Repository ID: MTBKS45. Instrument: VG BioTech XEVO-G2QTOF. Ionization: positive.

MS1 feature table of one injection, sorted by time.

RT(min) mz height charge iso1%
12.14 707.133 3.2e2 - -
12.14 102.127 2.8e2 - -
12.14 368.305 2.8e2 - -
12.15 391.285 3.1e2 1 41
12.15 705.129 3.3e2 - -
12.15 289.141 4.7e2 - -
12.16 705.136 3.9e2 1 65
12.16 234.018 4.5e2 - -
12.16 271.974 2.8e2 - -
12.16 684.202 3.8e2 - -
12.16 327.192 3.1e2 - -
12.16 231.099 4.8e2 - -
12.16 698.218 3.1e2 - -
12.16 215.126 5.5e2 - -
12.16 684.215 2.9e2 - -
12.16 705.129 6.0e2 - -
12.16 187.127 3.8e2 - -
12.17 375.208 5.2e2 1 27
12.17 171.150 4.7e2 - -
12.17 102.128 2.8e2 - -
12.17 130.160 3.3e2 - -
12.17 182.190 4.4e2 - -
12.17 262.181 3.3e2 - -
12.17 339.343 2.7e2 - -
12.17 699.216 3.6e2 1 61
12.17 707.121 2.8e2 - -
12.18 706.132 3.4e2 - -
12.18 173.076 2.7e2 - -
12.18 249.207 4.3e2 - -
12.18 422.302 2.7e2 - -
12.18 174.125 3.9e2 - -
12.18 104.107 3.8e2 - -
12.18 234.026 3.7e2 - -
12.18 706.125 3.4e2 - -
12.19 331.151 2.9e2 - -
12.19 229.142 5.6e2 - -
12.19 170.094 3.1e2 - -
12.20 698.219 3.2e2 - -
12.20 217.104 6.0e2 - -
12.20 233.082 2.7e2 - -
12.20 171.149 4.3e2 - -
12.20 251.183 2.7e2 - -
12.21 182.188 3.9e2 - -
12.21 422.303 3.3e2 - -
12.21 257.131 3.2e2 - -
12.21 503.331 2.8e2 - -
12.21 459.315 2.7e2 - -
12.22 102.127 2.9e2 - -
12.22 231.101 4.1e2 - -
12.22 233.076 3.8e2 - -
12.22 158.096 3.2e2 - -
12.22 233.081 4.9e2 - -
12.23 289.142 5.4e2 - -
12.23 207.160 3.1e2 - -
12.24 249.207 3.7e2 - -
12.24 251.186 3.7e2 - -
12.24 327.198 2.8e2 - -
12.25 170.097 4.1e2 - -
12.25 338.344 3.6e2 - -
12.25 174.131 3.6e2 - -
12.25 103.956 2.9e2 - -
12.27 217.105 5.1e2 - -
12.27 359.239 3.2e2 - -
12.27 130.160 2.8e2 - -
12.27 139.917 2.7e2 - -
12.27 233.079 4.4e2 - -
12.28 354.290 2.9e2 - -
12.28 327.191 2.7e2 - -
12.28 104.108 4.1e2 - -
12.28 196.061 3.2e2 - -
12.28 459.308 3.4e2 - -
12.29 354.285 3.1e2 - -
12.29 289.138 2.8e2 - -
12.29 130.158 3.7e2 - -
12.29 251.186 2.9e2 - -
12.29 234.017 4.8e2 - -
12.29 231.098 4.1e2 - -
12.29 422.312 2.7e2 - -
12.30 102.128 4.0e2 - -
12.30 171.148 4.5e2 - -
12.30 359.242 3.1e2 - -
12.30 182.193 4.2e2 - -
12.30 391.286 4.0e2 - -
12.31 368.301 3.7e2 - -
12.31 233.083 3.1e2 - -
12.31 415.280 2.8e2 - -
12.31 273.163 5.7e2 - -
12.31 429.235 4.5e2 - -
12.31 104.106 4.8e2 - -
12.31 289.138 2.9e2 - -
12.32 196.064 3.8e2 - -
12.32 354.285 2.9e2 - -
12.32 171.153 3.1e2 - -
12.33 245.112 5.9e2 - -
12.33 249.206 3.4e2 - -
12.33 631.112 4.8e2 - -
12.33 207.161 3.0e2 - -
12.33 338.337 3.0e2 - -
12.34 231.103 4.2e2 - -
12.34 429.246 4.0e2 - -
12.34 139.915 3.8e2 - -
12.34 368.304 4.2e2 - -
12.35 633.120 2.9e2 - -
12.35 610.200 4.0e2 - -
12.35 217.108 3.6e2 - -
12.36 170.099 4.0e2 - -
12.36 173.080 2.8e2 - -
12.36 182.190 4.8e2 - -
12.36 249.210 3.1e2 - -
12.36 112.085 3.1e2 - -
12.36 207.158 3.0e2 - -
12.36 634.123 2.9e2 1 49
12.37 624.192 5.5e2 - -
12.37 130.161 4.5e2 - -
12.37 171.148 5.5e2 - -
12.37 632.111 5.2e2 - -
12.37 231.098 4.1e2 - -
12.38 626.195 3.2e2 - -
12.38 289.141 4.7e2 - -
12.38 422.303 2.9e2 - -
12.38 104.105 3.4e2 - -
12.38 249.207 3.9e2 - -
12.38 234.023 3.8e2 - -
12.38 391.279 3.0e2 - -
12.38 231.103 2.7e2 - -
12.38 112.084 2.7e2 - -
12.39 234.019 5.7e2 - -
12.39 229.147 2.7e2 - -
12.39 171.150 3.6e2 - -
12.39 149.022 2.6e2 - -
12.40 130.161 4.4e2 - -
12.40 174.128 4.8e2 - -
12.40 359.244 4.4e2 - -
12.40 158.097 3.4e2 - -
12.41 271.977 3.5e2 - -
12.41 429.252 4.6e2 - -
12.41 338.348 2.7e2 - -
12.42 104.106 3.7e2 - -
12.42 368.303 3.2e2 - -
12.42 611.190 2.7e2 - -
12.42 279.090 5.7e2 - -
12.42 196.064 3.6e2 - -
12.42 631.110 3.8e2 - -
12.42 130.159 2.9e2 - -
12.43 196.067 3.9e2 - -
12.43 146.980 5.5e2 - -
12.43 139.916 3.5e2 - -
12.43 170.096 4.0e2 1 21
12.43 375.209 4.0e2 - -
12.44 232.019 3.4e2 - -
12.44 245.116 6.5e2 - -
12.44 422.300 3.2e2 - -
12.45 104.109 3.6e2 - -
12.45 327.195 3.1e2 - -
12.45 112.085 3.3e2 - -
12.45 187.128 3.2e2 - -
12.45 547.360 2.8e2 - -
12.46 182.193 4.3e2 - -
12.46 233.079 4.6e2 - -
12.46 234.021 5.1e2 - -
12.46 112.088 3.7e2 - -
12.47 139.915 4.1e2 - -
12.47 289.153 2.8e2 - -
12.47 422.304 2.8e2 - -
12.47 217.104 4.7e2 - -
12.48 158.096 3.6e2 - -
12.48 354.283 2.6e2 - -
12.48 102.128 3.2e2 - -
12.48 280.097 3.1e2 - -
12.49 104.108 3.1e2 - -
12.49 289.140 4.2e2 - -
12.49 174.130 3.9e2 - -
12.50 289.145 4.1e2 - -
12.50 233.081 4.1e2 - -
12.50 231.100 5.0e2 - -
12.50 338.345 2.7e2 - -
12.51 229.145 5.7e2 - -
12.51 171.151 4.1e2 - -
12.51 231.098 4.3e2 - -
12.51 391.283 3.1e2 - -
12.51 207.160 3.2e2 - -
12.51 139.917 3.0e2 - -
12.51 273.169 5.9e2 - -
12.51 236.029 3.3e2 - -
12.52 170.097 4.5e2 - -
12.52 251.188 3.2e2 - -
12.52 102.128 4.1e2 - -
12.52 249.208 3.1e2 - -
12.52 104.106 3.2e2 - -
12.52 591.378 3.0e2 - -
12.52 279.089 4.6e2 - -
12.52 215.129 5.1e2 - -
12.53 229.146 3.8e2 - -
12.53 173.078 2.8e2 - -
12.53 171.147 3.2e2 - -
12.53 271.975 2.9e2 - -
12.53 217.107 3.4e2 - -
12.54 174.130 4.0e2 - -
12.54 368.300 3.9e2 - -
12.54 289.144 3.4e2 - -
